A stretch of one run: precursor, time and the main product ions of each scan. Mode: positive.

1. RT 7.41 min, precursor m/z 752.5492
751.5452  100%
752.5491  39%

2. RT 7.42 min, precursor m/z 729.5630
71.0873  6%
85.1048  8%
89.0627  57%
113.1364  6%
117.0947  7%
127.1525  7%
133.0908  100%
134.0943  7%
175.1024  6%
177.1186  47%
183.2173  14%
221.1478  10%
271.2740  8%
695.4281  7%

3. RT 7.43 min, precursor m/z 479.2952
89.0631  5%
133.0908  7%
137.0049  46%
147.0260  5%
191.0177  16%
193.0696  5%
201.0032  10%
219.0135  100%
220.0158  7%
237.0249  10%
275.0783  9%
293.0902  9%
349.1532  7%

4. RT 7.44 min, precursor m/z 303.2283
71.0149  19%
89.0263  100%
99.0112  5%
145.0917  19%

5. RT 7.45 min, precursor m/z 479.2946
89.0625  12%
133.0906  17%
137.0046  44%
147.0253  6%
177.1186  7%
191.0175  18%
201.0033  11%
219.0134  100%
220.0171  8%
237.0257  9%
275.0794  6%
283.1863  6%
293.0883  8%
349.1533  7%

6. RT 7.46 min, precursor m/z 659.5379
85.1040  9%
89.0627  49%
113.1359  7%
133.0906  100%
177.1188  50%
183.2176  17%
221.1461  12%
271.2733  10%
315.3024  10%
355.2950  31%
459.2968  12%
641.5076  25%
642.5106  10%
659.5359  10%

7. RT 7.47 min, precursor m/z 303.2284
71.0152  22%
89.0266  100%
90.0304  5%
145.0918  15%
205.0226  4%
249.0500  4%

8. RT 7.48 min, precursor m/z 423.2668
134.9891  10%
153.0006  41%
162.9854  33%
180.9966  100%
182.0002  5%
199.0080  15%
237.0617  5%

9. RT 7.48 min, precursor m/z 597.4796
71.0880  7%
85.1039  13%
89.0627  77%
127.1515  8%
133.0907  100%
134.0934  7%
177.1193  41%
183.2191  11%
221.1473  6%
302.0797  8%
330.1107  6%
384.2602  27%
384.7617  14%
442.2433  6%

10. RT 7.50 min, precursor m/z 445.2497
179.0750  12%
259.0443  11%
315.1092  13%
333.1202  8%
389.1851  18%
443.3514  100%
445.2497  39%

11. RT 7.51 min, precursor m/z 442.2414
153.0003  13%
162.9853  13%
177.0356  17%
179.0751  72%
180.9968  52%
217.9827  17%
259.0446  60%
274.0476  12%
287.1130  16%
315.1094  75%
333.1207  48%
343.1775  20%
371.1750  17%
389.1852  100%

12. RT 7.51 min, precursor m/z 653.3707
133.0913  23%
217.9822  20%
230.1638  30%
246.0146  54%
274.0473  90%
302.0800  100%
330.1126  100%
358.1443  83%
386.1769  60%
386.6805  22%
414.2102  48%
414.7095  20%
442.2424  57%
442.7439  29%

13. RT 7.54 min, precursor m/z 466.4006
71.0879  8%
85.1035  19%
89.0625  100%
133.0907  89%
134.0951  6%
161.0714  6%
177.1192  20%
180.9944  23%
195.1296  11%
199.0078  9%
239.1560  6%
252.1754  13%
283.1887  8%
431.2597  8%

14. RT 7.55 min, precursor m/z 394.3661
71.0883  20%
85.1035  21%
89.0623  100%
90.0664  6%
107.0743  6%
133.0901  74%
151.1023  20%
177.1173  13%
183.2173  6%
195.1295  75%
230.1592  14%
251.0883  7%
252.1756  8%
377.3427  9%

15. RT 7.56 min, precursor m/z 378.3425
71.0880  21%
85.1039  36%
89.0617  100%
90.0649  9%
133.0904  70%
151.1016  7%
177.1196  16%
195.1292  38%
196.1348  8%
230.1618  6%

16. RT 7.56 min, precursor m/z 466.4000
71.0887  11%
85.1031  21%
89.0629  79%
90.0670  5%
99.1202  5%
107.0760  6%
133.0902  100%
177.1182  29%
180.9972  17%
183.2170  8%
239.1566  12%
283.1821  14%
387.2323  6%
431.2621  14%

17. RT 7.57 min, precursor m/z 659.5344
85.1032  11%
89.0623  59%
117.0946  7%
133.0902  100%
134.0934  8%
177.1182  50%
183.2169  18%
221.1458  12%
271.2723  10%
315.2998  9%
459.2939  10%
641.5034  20%
642.5073  8%
659.5338  9%

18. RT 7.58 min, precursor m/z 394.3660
71.0865  13%
85.1035  36%
87.0488  6%
89.0624  79%
133.0903  93%
148.1232  5%
151.1022  21%
160.0487  5%
177.1170  13%
195.1299  100%
196.1345  6%
230.1601  7%
251.0903  8%
377.3353  10%

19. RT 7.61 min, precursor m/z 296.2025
145.0216  14%
161.0702  25%
163.0333  29%
181.0444  26%
183.0860  26%
189.0490  15%
205.0981  25%
207.0614  66%
225.0735  16%
233.0771  32%
251.0883  56%
274.1882  14%
277.1031  42%
296.2012  100%

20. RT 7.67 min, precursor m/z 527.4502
71.0862  4%
85.1031  5%
89.0618  31%
133.0892  46%
177.1178  24%
327.2113  14%
525.3693  100%
525.8688  59%

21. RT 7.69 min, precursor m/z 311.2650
105.0372  29%
149.0638  100%
311.2641  32%

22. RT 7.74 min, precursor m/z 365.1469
105.0340  6%
163.0774  4%
243.1071  6%
251.0558  4%
365.1470  100%

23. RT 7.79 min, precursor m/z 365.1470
215.0267  5%
243.1030  9%
365.1469  100%

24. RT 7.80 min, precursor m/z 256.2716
74.0631  2%
88.0780  6%
97.0979  2%
102.0939  12%
105.0386  1%
114.0941  2%
116.1089  3%
144.1459  2%
158.1599  3%
256.2721  100%

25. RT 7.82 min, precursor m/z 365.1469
89.0600  5%
105.0346  5%
197.0181  4%
215.0265  4%
243.1060  8%
365.1476  100%

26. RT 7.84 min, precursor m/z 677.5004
337.1147  32%
338.1183  6%
365.1470  63%
366.1487  12%
677.5005  100%

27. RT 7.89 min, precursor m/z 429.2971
109.0290  7%
125.0634  9%
125.0999  38%
127.0408  6%
151.0796  68%
152.0826  12%
169.0914  9%
179.0753  79%
180.0804  7%
197.0861  59%
198.0927  7%
207.0691  21%
225.0830  100%
427.3513  80%

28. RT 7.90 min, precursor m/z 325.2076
184.2103  7%
186.2267  100%
187.2295  10%
215.0283  4%
325.2084  25%

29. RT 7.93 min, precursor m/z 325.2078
184.2119  11%
186.2260  100%
187.2320  14%
197.0233  4%
325.2076  36%

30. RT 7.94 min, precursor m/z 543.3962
89.0623  30%
117.0940  79%
133.0868  30%
175.1388  48%
233.1831  15%
313.2082  21%
331.2134  19%
337.1161  100%
389.2632  48%
447.3055  68%
448.3166  20%
505.3467  54%
541.3818  28%
543.3885  22%

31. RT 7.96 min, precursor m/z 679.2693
337.1137  48%
338.1162  7%
365.1461  100%
366.1489  21%
677.4989  24%

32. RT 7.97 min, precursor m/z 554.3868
133.0894  3%
175.1403  2%
331.2253  2%
389.2598  3%
551.3915  4%
551.6565  2%
551.8791  2%
552.3645  2%
554.3872  100%

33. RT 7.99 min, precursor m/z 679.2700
337.1145  46%
338.1177  8%
365.1463  100%
366.1501  23%
677.5001  20%

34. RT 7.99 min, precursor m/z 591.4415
411.3741  100%
412.3769  29%
413.3802  5%
589.4437  32%

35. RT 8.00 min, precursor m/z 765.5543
133.0870  1%
184.0777  2%
307.2750  1%
337.1132  1%
449.3157  25%
450.3176  10%
451.3179  2%
762.5536  1%
765.5532  100%

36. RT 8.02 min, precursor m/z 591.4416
411.3726  100%
412.3770  31%
413.3823  5%
429.3825  6%
589.4426  13%

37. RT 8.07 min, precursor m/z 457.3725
175.1521  5%
187.1539  6%
193.1649  5%
215.1492  4%
421.3561  41%
422.3622  14%
437.3537  14%
439.3708  10%
440.3698  6%
455.3642  100%

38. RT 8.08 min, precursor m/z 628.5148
85.1038  14%
89.0620  100%
97.1027  17%
133.0889  93%
177.1154  47%
197.2337  17%
285.2838  14%
325.2093  36%
337.1082  14%
415.2655  12%
611.4948  19%
625.0458  23%
625.4045  14%
628.5230  21%

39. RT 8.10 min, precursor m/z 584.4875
85.1022  31%
89.0620  92%
117.0942  26%
133.0889  100%
141.1679  26%
177.1183  60%
197.2317  19%
267.1668  26%
337.1155  19%
371.2408  30%
558.0239  30%
567.4559  40%
581.4069  18%
582.3107  21%

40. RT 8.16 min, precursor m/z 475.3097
251.0529  89%
252.0568  12%
307.1178  100%
308.1205  18%
363.1816  88%
364.1831  18%
419.2445  13%

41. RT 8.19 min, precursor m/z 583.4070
117.0936  3%
175.1372  1%
186.1279  1%
233.1811  2%
267.1658  1%
313.2051  1%
389.2604  2%
447.2985  2%
505.3425  2%
558.0304  2%
563.3858  2%
580.3961  2%
581.4080  1%
583.4083  100%

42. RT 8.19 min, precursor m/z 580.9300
117.0948  100%
157.1069  38%
157.1286  35%
175.1381  76%
203.1184  29%
233.1792  42%
267.1601  37%
337.1103  50%
389.2586  68%
393.2155  31%
505.3480  61%
563.3911  37%
578.3826  36%
579.3875  32%

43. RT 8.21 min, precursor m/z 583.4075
115.0774  2%
117.0927  3%
157.1070  2%
175.1385  2%
180.9949  2%
263.0017  7%
267.1649  2%
277.0795  2%
337.1114  2%
447.3072  3%
505.3477  2%
558.0277  2%
580.3998  2%
583.4080  100%

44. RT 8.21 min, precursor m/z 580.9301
153.0004  8%
162.9837  6%
180.9942  49%
199.0078  7%
216.9933  7%
219.0116  8%
235.0060  36%
237.0583  11%
244.9910  21%
263.0016  100%
264.0052  6%
319.0647  14%
375.1335  6%
449.2017  6%

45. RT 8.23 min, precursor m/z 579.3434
152.9982  7%
162.9829  7%
180.9942  48%
199.0059  9%
216.9955  7%
219.0106  9%
235.0058  36%
237.0585  9%
244.9908  20%
263.0020  100%
264.0050  9%
319.0664  14%
393.1408  6%
449.2030  7%

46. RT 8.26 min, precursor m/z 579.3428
152.9982  6%
162.9832  8%
180.9941  49%
199.0050  11%
216.9944  7%
219.0110  8%
235.0061  35%
237.0576  9%
244.9904  19%
263.0016  100%
264.0052  9%
319.0657  15%
393.1400  5%
449.2041  7%

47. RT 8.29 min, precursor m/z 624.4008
478.0002  5%
540.0174  10%
622.0425  100%

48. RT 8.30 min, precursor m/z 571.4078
97.0679  11%
115.0782  100%
173.1212  10%
261.1147  18%
311.1826  8%
329.1994  8%
337.1129  45%
365.1460  14%
369.2335  8%
383.2171  8%
387.2444  18%
445.2872  8%
561.3737  8%
569.4203  25%

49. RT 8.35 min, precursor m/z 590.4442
108.0880  20%
115.0799  31%
117.0938  52%
143.0358  32%
175.1362  52%
180.9901  28%
189.0423  26%
233.0930  17%
233.1820  19%
245.1112  25%
379.2171  51%
397.2299  100%
533.2571  41%
590.4450  17%

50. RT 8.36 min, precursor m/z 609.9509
117.0942  76%
143.0369  23%
155.0726  25%
175.1370  47%
180.9944  100%
187.1024  27%
233.1794  74%
237.0621  28%
283.2706  43%
313.2090  33%
331.2171  25%
409.1365  24%
505.3436  32%
607.4337  43%

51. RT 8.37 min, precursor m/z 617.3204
179.0719  15%
259.0389  15%
269.1436  27%
275.0363  9%
315.1048  32%
389.1760  10%
393.9814  11%
455.9953  11%
476.0035  9%
478.0018  19%
540.0179  56%
558.0277  22%
561.2535  13%
617.3201  100%

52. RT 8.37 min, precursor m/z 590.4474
87.0452  45%
99.0811  38%
115.0781  34%
117.0923  100%
143.0375  65%
157.1246  34%
175.1371  46%
189.0437  42%
227.0987  39%
379.2181  91%
397.2292  91%
533.2585  70%
587.4277  73%
588.4299  36%

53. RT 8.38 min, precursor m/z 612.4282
117.0933  3%
175.1361  2%
180.9935  4%
269.1419  2%
283.2684  5%
313.2067  2%
315.1025  4%
447.2991  2%
505.3489  2%
561.2565  2%
609.3453  6%
609.4204  3%
610.3536  2%
612.4289  100%

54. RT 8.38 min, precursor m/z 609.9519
99.0831  22%
117.0932  100%
175.1371  62%
180.9936  68%
209.0610  45%
233.1788  30%
255.1644  27%
283.2699  91%
284.2731  26%
389.2614  61%
417.2418  32%
447.3066  48%
505.3451  27%
563.3815  27%

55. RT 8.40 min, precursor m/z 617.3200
179.0723  11%
259.0394  14%
269.1430  22%
315.1031  34%
389.1785  18%
393.9800  11%
455.9958  13%
476.0056  15%
477.9971  21%
540.0180  65%
558.0270  23%
561.2534  12%
613.9354  11%
617.3188  100%

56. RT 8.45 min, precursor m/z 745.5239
89.0629  1%
309.2863  2%
310.2875  3%
311.2929  2%
337.1159  1%
745.5244  100%

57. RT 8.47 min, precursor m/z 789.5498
184.0775  36%
185.0835  3%
309.2856  5%
310.2934  7%
337.1104  11%
445.2438  8%
475.3275  3%
477.3386  3%
551.3342  6%
786.6027  3%
787.4791  3%
787.5332  5%
787.9529  3%
789.5495  100%

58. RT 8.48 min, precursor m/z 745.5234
149.0625  1%
309.2849  2%
310.2890  4%
311.2968  3%
337.1107  2%
365.1406  3%
743.4959  2%
743.5467  2%
745.5236  100%

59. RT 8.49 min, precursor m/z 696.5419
89.0608  4%
133.0884  6%
309.2860  100%
310.2903  23%

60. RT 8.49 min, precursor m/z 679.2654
309.2859  23%
310.2906  7%
337.1123  50%
338.1149  11%
365.1438  100%
366.1481  21%

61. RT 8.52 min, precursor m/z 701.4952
133.0891  3%
337.0721  2%
337.1122  4%
349.0634  4%
365.1407  7%
407.0685  3%
698.4813  2%
699.4507  2%
701.4963  100%

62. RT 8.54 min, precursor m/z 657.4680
309.2820  3%
310.2870  3%
337.1136  2%
338.1170  2%
365.1427  2%
377.2159  1%
611.4163  2%
655.3639  1%
655.4565  3%
657.4681  100%

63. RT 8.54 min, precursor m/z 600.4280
97.0659  10%
115.0770  100%
116.0815  12%
173.1198  16%
261.1177  16%
311.1909  22%
329.1998  14%
365.1426  53%
387.2435  17%
445.2813  13%
503.3256  12%
561.3794  15%
597.4086  16%
598.4000  11%

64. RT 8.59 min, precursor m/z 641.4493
117.0940  3%
175.1368  3%
186.1281  1%
297.2868  2%
325.2059  8%
326.2084  1%
337.1100  6%
338.1145  2%
389.2598  2%
447.3023  2%
505.3485  2%
563.3901  1%
621.4293  2%
641.4485  100%

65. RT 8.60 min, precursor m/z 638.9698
117.0929  58%
175.1353  56%
186.1300  20%
233.1803  33%
297.2823  16%
325.2070  100%
337.1140  90%
371.2467  13%
389.2627  38%
429.2918  15%
447.3056  39%
505.3398  33%
563.3876  24%
621.4244  15%

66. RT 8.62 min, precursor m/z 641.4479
117.0931  4%
175.1357  2%
233.1821  2%
313.2068  1%
325.2040  7%
326.2085  1%
337.1126  5%
338.1136  2%
389.2597  2%
447.3000  2%
505.3438  2%
563.3801  1%
621.4324  2%
641.4484  100%

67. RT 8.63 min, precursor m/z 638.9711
115.0787  21%
117.0934  50%
157.1076  24%
175.1362  46%
233.1780  25%
313.2037  26%
325.2058  100%
331.2155  26%
337.1112  80%
389.2594  40%
447.3038  45%
505.3438  26%
563.3865  25%
621.4274  28%

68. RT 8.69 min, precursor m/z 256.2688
70.0673  11%
83.0854  6%
84.0823  19%
98.0973  5%
105.0371  5%
238.2591  18%
256.2692  100%

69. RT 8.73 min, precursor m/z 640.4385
115.0766  11%
185.1215  2%
305.1652  2%
311.1887  2%
325.2048  21%
326.2073  3%
337.1110  19%
338.1151  3%
445.2870  2%
505.3439  2%
561.3698  2%
563.3972  2%
637.4600  2%
640.4405  100%

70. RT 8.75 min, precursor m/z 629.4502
97.0665  14%
115.0775  100%
117.0932  12%
175.1354  9%
311.1896  19%
329.2018  10%
337.1097  9%
387.2461  27%
445.2827  18%
503.3307  13%
561.3746  9%
626.4211  24%
626.9279  23%
627.4476  11%

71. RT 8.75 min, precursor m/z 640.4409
115.0764  9%
133.0898  2%
177.1118  2%
325.2034  20%
326.2050  3%
337.1126  22%
338.1158  4%
387.2429  2%
563.3805  2%
621.4360  2%
637.5186  2%
638.4628  2%
638.5087  2%
640.4396  100%

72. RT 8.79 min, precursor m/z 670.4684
117.0938  3%
175.1359  3%
186.1289  2%
233.1810  2%
325.2034  3%
365.1447  4%
366.1468  1%
371.2489  1%
389.2588  3%
447.3065  2%
505.3445  1%
563.3925  1%
621.4228  2%
670.4689  100%

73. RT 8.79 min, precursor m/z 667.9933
99.0816  21%
117.0924  100%
157.1083  26%
175.1368  89%
233.1783  43%
325.2069  54%
331.2229  22%
337.1129  22%
365.1419  65%
366.1432  20%
389.2603  42%
447.3054  42%
505.3430  33%
563.3876  24%

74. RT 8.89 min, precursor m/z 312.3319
88.0770  16%
105.0353  17%
149.0623  48%
312.3329  100%

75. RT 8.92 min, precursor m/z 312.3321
88.0760  5%
105.0357  48%
135.0849  6%
149.0624  100%
150.0661  4%
310.3123  4%
312.3332  43%

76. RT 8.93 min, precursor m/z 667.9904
115.0774  100%
117.0927  18%
156.1007  21%
185.1189  19%
311.1902  18%
325.2056  51%
365.1420  58%
389.2567  18%
447.2988  18%
459.3344  34%
460.3385  19%
505.3417  24%
563.3929  18%
665.4547  21%

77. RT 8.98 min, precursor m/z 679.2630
117.0930  4%
311.3002  5%
337.1109  47%
338.1155  10%
365.1424  100%
366.1445  22%

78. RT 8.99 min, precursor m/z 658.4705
115.0770  11%
311.2984  5%
312.3029  7%
632.4412  6%
632.9491  5%
655.4435  100%
655.9435  76%
656.4467  27%
656.9471  10%

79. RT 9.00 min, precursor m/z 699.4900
117.0938  5%
175.1360  3%
186.1270  2%
233.1784  2%
311.2992  2%
313.2023  1%
331.2155  1%
389.2570  3%
447.2985  4%
505.3447  4%
563.3876  3%
621.4298  2%
679.4745  2%
699.4893  100%

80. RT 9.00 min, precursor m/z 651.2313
337.1107  100%
338.1152  19%

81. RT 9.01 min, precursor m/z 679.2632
87.0457  5%
108.0874  5%
117.0937  8%
175.1361  5%
337.1108  50%
338.1138  9%
365.1426  100%
366.1451  25%

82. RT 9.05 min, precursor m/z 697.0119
115.0771  29%
117.0925  100%
157.1051  25%
157.1253  25%
175.1356  72%
186.1273  40%
233.1799  42%
313.2055  28%
389.2594  68%
447.3001  87%
505.3429  70%
563.3841  60%
621.4290  45%
679.4691  39%

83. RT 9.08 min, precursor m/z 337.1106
298.3145  48%
299.3205  7%
335.1925  3%
337.1105  100%

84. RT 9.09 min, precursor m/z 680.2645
87.0443  4%
115.0771  5%
117.0926  6%
157.1266  5%
175.1361  5%
337.1105  49%
338.1140  9%
365.1422  100%
366.1449  23%
677.4581  6%

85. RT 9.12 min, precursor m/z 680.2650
337.1107  48%
338.1133  9%
365.1423  100%
366.1462  21%
677.4551  8%
677.9595  9%

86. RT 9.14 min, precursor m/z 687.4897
115.0769  100%
117.0939  18%
173.1205  13%
175.1365  19%
233.1775  12%
311.1903  15%
369.2323  11%
387.2416  32%
389.2591  14%
445.2825  27%
503.3275  19%
684.4650  42%
684.9672  37%
685.4696  23%

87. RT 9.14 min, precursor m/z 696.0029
97.0656  24%
99.0838  27%
115.0770  100%
117.0930  31%
156.0986  43%
175.1353  33%
387.2433  29%
445.2864  30%
447.2967  24%
503.3298  24%
505.3397  40%
563.3907  27%
621.4286  33%
679.4733  26%

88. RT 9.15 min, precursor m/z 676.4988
87.0456  4%
337.1107  42%
338.1153  7%
365.1419  100%
366.1455  18%

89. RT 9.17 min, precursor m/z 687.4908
115.0772  15%
175.1356  5%
387.2389  8%
503.3249  5%
661.4691  4%
661.9626  4%
684.4658  100%
684.9678  77%
685.4697  35%
685.9728  12%

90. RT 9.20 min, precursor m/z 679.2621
87.0450  5%
337.1103  53%
338.1141  9%
365.1417  100%
366.1440  22%

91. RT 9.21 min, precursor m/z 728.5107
117.0924  4%
157.1063  2%
175.1355  3%
186.1274  3%
233.1792  2%
389.2567  4%
447.3007  4%
505.3428  4%
563.3879  3%
621.4291  3%
679.4699  2%
724.9789  2%
725.4847  2%
728.5105  100%

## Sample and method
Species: Homo sapiens
Instrument: maXis
Preparation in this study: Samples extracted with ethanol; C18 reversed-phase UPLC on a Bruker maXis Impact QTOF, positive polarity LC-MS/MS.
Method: C18 RP-UPLC maXis Impact positive mode
Clinical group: healthy late preterm infant
Material: oral cavity swab
Keywords: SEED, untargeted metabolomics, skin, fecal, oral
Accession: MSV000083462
